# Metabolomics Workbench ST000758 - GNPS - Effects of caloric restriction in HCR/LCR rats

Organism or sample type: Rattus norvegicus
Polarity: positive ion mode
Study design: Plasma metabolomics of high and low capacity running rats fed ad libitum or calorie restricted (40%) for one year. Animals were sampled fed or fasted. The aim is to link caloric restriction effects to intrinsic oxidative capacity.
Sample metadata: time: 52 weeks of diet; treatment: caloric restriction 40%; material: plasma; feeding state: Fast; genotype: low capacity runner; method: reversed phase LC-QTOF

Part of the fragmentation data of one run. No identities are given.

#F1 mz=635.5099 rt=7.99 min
M/Z  Intensity
635.519  100
59.063  10
369.349  5
161.133  3
59.090  1

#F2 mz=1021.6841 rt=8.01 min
M/Z  Intensity
1004.674  100
550.328  42
1021.692  25
986.653  17
768.491  15
901.508  5
494.254  5
743.560  4
968.744  4

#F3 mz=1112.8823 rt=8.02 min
M/Z  Intensity
369.352  100
722.604  72
669.558  33
687.570  31
1112.877  18
301.216  6
319.227  6
537.432  4

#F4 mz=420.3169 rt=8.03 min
M/Z  Intensity
420.314  100
313.000  33
325.047  24
367.339  16
411.308  13
385.340  8
162.944  8
162.957  8
159.124  8
355.076  8
385.322  4
240.025  3

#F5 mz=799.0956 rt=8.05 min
M/Z  Intensity
780.681  100
618.616  47
781.659  36
264.269  33
369.354  29
465.316  26
465.359  22
149.022  22
184.076  21
467.385  20
391.282  16
392.279  15
493.417  12
279.157  11
467.363  10
577.526  10
738.575  9
602.606  8
439.306  5
439.348  5

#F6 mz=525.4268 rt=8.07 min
M/Z  Intensity
369.357  100
525.427  67
508.527  67
508.496  41
508.564  25
184.070  23
185.078  15
104.110  13
507.380  11
214.991  9
490.506  7

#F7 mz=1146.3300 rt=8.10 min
M/Z  Intensity
1146.317  100
355.071  10
371.102  10
429.087  9
445.121  8
1111.290  7
503.107  3
281.052  2
341.015  2
1086.640  2
369.349  2
1142.636  1
794.107  1
519.141  1
868.472  1
267.001  1
299.061  1
359.027  1
741.189  1
415.037  1
370.352  1
793.605  1
223.061  1
221.084  1
873.206  1

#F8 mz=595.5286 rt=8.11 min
M/Z  Intensity
370.355  100
595.522  89
369.349  79
577.517  71
578.467  33
577.572  26
578.593  12
339.293  12
243.209  12
313.274  10
577.538  8
147.115  7
233.234  5
265.271  4

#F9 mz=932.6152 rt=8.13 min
M/Z  Intensity
879.742  100
219.173  70
932.614  66
876.553  60
255.139  42
820.489  29
311.200  24
897.745  14
595.466  10
199.077  10
764.428  10
897.770  7
575.508  6
915.737  6
915.699  6
602.318  5
897.686  5
914.693  4
658.388  4
764.453  4
797.645  4
613.486  4

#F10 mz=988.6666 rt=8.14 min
M/Z  Intensity
932.614  100
876.549  54
219.174  46
311.202  45
255.138  37
820.487  22
935.743  10
764.425  9
367.263  8
953.735  7
199.077  7
423.328  6
714.441  4

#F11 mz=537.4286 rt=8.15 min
M/Z  Intensity
369.351  100
537.427  24
463.486  8
504.112  6
370.349  5
161.132  5
233.225  4
371.347  4

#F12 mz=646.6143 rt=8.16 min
M/Z  Intensity
628.598  100
646.613  25
262.253  19
264.267  16
610.588  8

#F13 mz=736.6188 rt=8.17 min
M/Z  Intensity
369.352  100
383.367  36
719.557  25
351.216  14
701.568  11
683.575  8
577.518  7
333.206  6

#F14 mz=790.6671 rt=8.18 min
M/Z  Intensity
493.389  100
491.369  87
601.517  67
517.388  46
184.073  36
88.114  36
773.616  34
575.507  15
519.404  15
755.628  13
369.359  7
490.362  4
489.363  4
603.526  4

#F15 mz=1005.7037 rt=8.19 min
M/Z  Intensity
1005.707  100
932.613  18
311.199  15
219.174  15
876.556  13
255.139  9
820.485  8
988.723  8
952.756  6
727.569  4
988.783  4
604.538  3
625.527  3
283.288  3
952.723  3
199.075  3
970.744  3
367.256  3
764.422  2
682.507  2
423.330  1
282.291  1
615.488  1
602.321  1
987.796  1
945.687  1
876.504  1
477.339  1

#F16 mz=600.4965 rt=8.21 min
M/Z  Intensity
369.354  100
565.514  67
600.494  54
327.294  12
299.261  9
383.319  9
565.552  7
147.117  6
217.192  4

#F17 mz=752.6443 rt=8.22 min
M/Z  Intensity
383.367  100
369.352  97
577.520  16
717.582  16
479.335  11
479.365  11
493.389  10
453.361  10
699.571  9
243.211  8
161.133  8
370.357  7
147.115  7
453.318  7
694.601  6
175.147  6
273.257  5
371.353  5
368.177  5
717.515  4
694.547  4
735.596  4
717.539  4
149.132  4
259.244  4

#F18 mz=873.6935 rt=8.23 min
M/Z  Intensity
815.696  100
873.698  15
184.073  13

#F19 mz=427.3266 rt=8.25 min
M/Z  Intensity
427.331  100
418.323  19
185.118  13
184.068  7
264.261  3
86.096  3
162.943  3
162.951  1

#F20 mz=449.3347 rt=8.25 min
M/Z  Intensity
449.336  100
59.063  92
419.345  10
350.349  5

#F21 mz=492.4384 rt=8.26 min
M/Z  Intensity
475.295  100
102.129  92
363.172  41
251.046  31
419.228  24
307.107  10
163.111  7
149.062  6
434.355  6
363.203  6
307.126  5
60.085  5

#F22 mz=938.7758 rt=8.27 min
M/Z  Intensity
391.284  100
548.502  51
938.772  38
475.414  33
419.354  16
149.024  14
279.158  9
531.476  8
665.478  4

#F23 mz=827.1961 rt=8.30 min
M/Z  Intensity
815.692  100
816.697  87
184.073  45
778.603  35
779.606  28
654.617  17
655.625  6
614.613  5
655.604  4
633.620  4

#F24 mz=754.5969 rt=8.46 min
M/Z  Intensity
369.351  100
754.593  80
719.541  16
736.581  7
737.547  5
351.210  4

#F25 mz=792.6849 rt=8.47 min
M/Z  Intensity
792.681  100
88.113  15
493.386  13
519.404  4
603.530  3
603.550  1
775.619  1
369.351  1
577.522  1
790.143  1
495.413  1

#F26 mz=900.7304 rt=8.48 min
M/Z  Intensity
900.721  100
627.460  16
629.473  16
605.476  13
573.489  13
883.701  12
603.457  10
865.687  9
575.503  6
293.210  5
601.441  3
549.488  3
547.477  2
631.500  2
609.457  1
577.516  1
601.512  1
585.440  1
792.627  1
313.271  1
728.557  1
195.035  1
623.494  1
727.577  1

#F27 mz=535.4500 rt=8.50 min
M/Z  Intensity
535.448  100
517.512  18
369.351  15
295.279  9
265.274  8
205.194  3
264.269  3
273.181  3
149.029  3
518.420  2
264.282  2
247.161  2

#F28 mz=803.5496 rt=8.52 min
M/Z  Intensity
803.547  100
375.184  36
786.628  30
413.263  26
357.172  17
184.073  13
530.395  11
578.510  10
529.394  8
504.377  7
369.348  7
578.534  5
577.514  5
503.389  5
393.197  4
743.568  4
743.523  4
185.077  3
801.091  3
340.300  2
339.163  2

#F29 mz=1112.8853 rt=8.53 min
M/Z  Intensity
369.352  100
722.606  89
687.570  38
1112.882  28
319.226  14
1095.717  11
669.562  7
301.216  6

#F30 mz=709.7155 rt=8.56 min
M/Z  Intensity
709.715  100
370.350  29
88.114  28
692.566  25
369.352  22
324.224  10
341.221  9
604.594  9
382.353  6
668.329  5
371.362  5
311.224  4
622.613  3
149.127  3
135.114  3
674.557  2
381.343  1

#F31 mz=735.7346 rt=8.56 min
M/Z  Intensity
735.730  100
88.113  34
370.356  32
369.353  28
630.615  18
382.355  15
648.623  9
381.350  8
675.560  7
718.547  6
319.220  5
264.267  5
383.371  4
189.163  3
161.132  3
700.549  3
700.593  3
331.190  3
282.286  3
243.211  3
700.565  3
59.063  3
136.122  2
184.081  2
717.596  2
682.554  2
147.117  2
248.248  2

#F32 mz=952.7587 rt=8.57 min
M/Z  Intensity
952.751  100
917.713  21
575.502  20
601.522  9
661.479  7
899.709  7
599.500  5
577.518  4
635.470  3
637.479  3
935.721  3
655.486  2
767.615  2
653.473  1
603.531  1
809.625  1
515.367  1
899.754  1
949.717  1
654.463  1
934.746  1

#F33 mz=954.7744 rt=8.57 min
M/Z  Intensity
954.771  100
901.722  41
577.519  41
919.733  25
663.497  6
603.529  5
937.747  5
637.482  4
781.637  4
475.343  3
601.515  3
463.339  3
639.494  2
575.496  2
731.582  2
576.506  2
769.634  2
767.619  2
821.661  2

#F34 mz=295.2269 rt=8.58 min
M/Z  Intensity
277.213  100
295.225  75
259.209  23
151.111  22
171.102  16
163.109  11
162.097  11
145.103  10
241.203  10
125.096  9
81.066  8
93.070  8
161.091  8
121.064  7
221.118  6
135.113  5
99.087  4

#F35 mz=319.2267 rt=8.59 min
M/Z  Intensity
319.224  100
301.217  74
283.207  17
189.164  15
265.197  13
173.136  9
149.133  8
273.225  8
185.134  8
241.193  7
187.112  7
91.055  7
169.102  7
191.143  7
143.085  7
129.069  7
171.113  6
185.092  6
205.122  6
145.099  6
165.090  5
147.080  5
255.214  5
119.085  5
201.125  5
217.155  5
161.097  4
131.085  4

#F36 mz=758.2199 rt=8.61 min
M/Z  Intensity
758.219  100
281.051  14
503.106  12
429.090  9
341.018  6
415.035  6
355.070  5
221.084  3
299.062  3
184.072  1
359.028  1
326.962  1
147.067  1
207.034  1
741.190  1
266.997  1
295.103  1
755.774  1
149.047  1
475.005  1
369.121  1
225.043  1

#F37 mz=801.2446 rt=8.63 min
M/Z  Intensity
801.247  100
184.074  26
59.062  8
392.292  7
369.351  5
373.165  5
219.179  4
784.586  4
370.349  3
725.538  2

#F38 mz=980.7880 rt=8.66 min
M/Z  Intensity
980.782  100
603.530  25
927.741  18
945.745  9
663.493  5
601.518  4
807.639  3
945.781  3
963.706  2
757.581  2
463.337  2
795.639  1
665.504  1
602.514  1
645.475  1
661.475  1
963.771  1
475.340  1

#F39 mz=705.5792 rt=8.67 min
M/Z  Intensity
705.576  100
369.352  61
337.237  20
370.355  5
319.227  4

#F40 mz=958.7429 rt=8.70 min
M/Z  Intensity
958.732  100
923.705  33
623.501  16
621.488  8
905.748  4
619.470  3
369.350  3
597.489  2
367.335  2
337.274  2
643.471  2
871.691  1
577.514  1

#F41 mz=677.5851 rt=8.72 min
M/Z  Intensity
677.580  100
369.350  28
383.366  12
617.183  6
370.360  6
295.221  4
616.188  4
368.171  2
617.155  2
147.116  2
369.379  2
259.244  1
59.063  1
229.196  1
189.162  1

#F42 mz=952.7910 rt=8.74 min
M/Z  Intensity
575.504  100
917.721  72
935.733  38
631.493  30
601.522  29
625.521  18
899.716  17
599.504  15
661.480  13
653.479  13
605.468  11
637.484  10
293.212  10
635.473  9
679.512  9
655.486  9
621.480  6
577.535  5
899.748  5
661.506  5
679.472  5
837.626  5
819.644  4
613.484  4
603.531  4
655.516  4
934.726  4
461.334  4

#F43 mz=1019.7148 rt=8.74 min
M/Z  Intensity
564.341  100
782.507  84
1019.707  72
219.175  52
783.530  51
946.608  29
959.655  17
370.353  14
369.349  14
966.835  12
217.165  11
346.181  8
890.574  7
575.488  6
1002.637  6
59.063  5

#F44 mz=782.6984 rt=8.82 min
M/Z  Intensity
782.696  100
102.128  27
184.071  6
369.349  3
747.629  2
103.131  2
780.022  1
88.114  1

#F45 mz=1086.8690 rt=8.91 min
M/Z  Intensity
1086.857  100
369.352  83
696.590  61
679.565  22
311.223  17
293.213  11
391.285  4

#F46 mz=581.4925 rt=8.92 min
M/Z  Intensity
581.491  100
369.350  82
563.510  59
563.472  39
431.383  37
430.387  34
369.378  24
215.177  16
81.074  12
564.575  10
195.228  8
165.097  4

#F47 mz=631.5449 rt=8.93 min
M/Z  Intensity
369.349  100
631.542  44
293.211  7
147.118  5
263.200  5
161.137  5

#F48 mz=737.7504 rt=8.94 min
M/Z  Intensity
737.749  100
88.113  33
632.633  21
384.370  13
383.366  9
650.643  9
264.268  4
702.586  3
614.626  2
370.355  2
369.354  1

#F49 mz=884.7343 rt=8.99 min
M/Z  Intensity
867.707  100
884.727  77
613.482  25
573.486  23
611.465  18
587.466  17
589.485  13
849.694  12
277.215  10
575.503  10
549.484  6

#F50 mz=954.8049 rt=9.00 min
M/Z  Intensity
577.515  100
919.737  79
601.519  39
603.533  39
937.737  34
901.725  29
637.483  22
663.493  20
655.490  18
681.506  12
575.499  11
657.509  8
88.113  8
639.488  7
915.721  6
579.528  6
517.385  5
633.496  5
369.349  5
477.355  5
463.349  5
583.437  5
631.494  4
313.271  4
629.576  4
59.063  4

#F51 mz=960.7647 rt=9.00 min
M/Z  Intensity
960.760  100
925.729  53
599.502  12
623.500  10
625.518  9
621.485  6
339.289  3
645.482  2
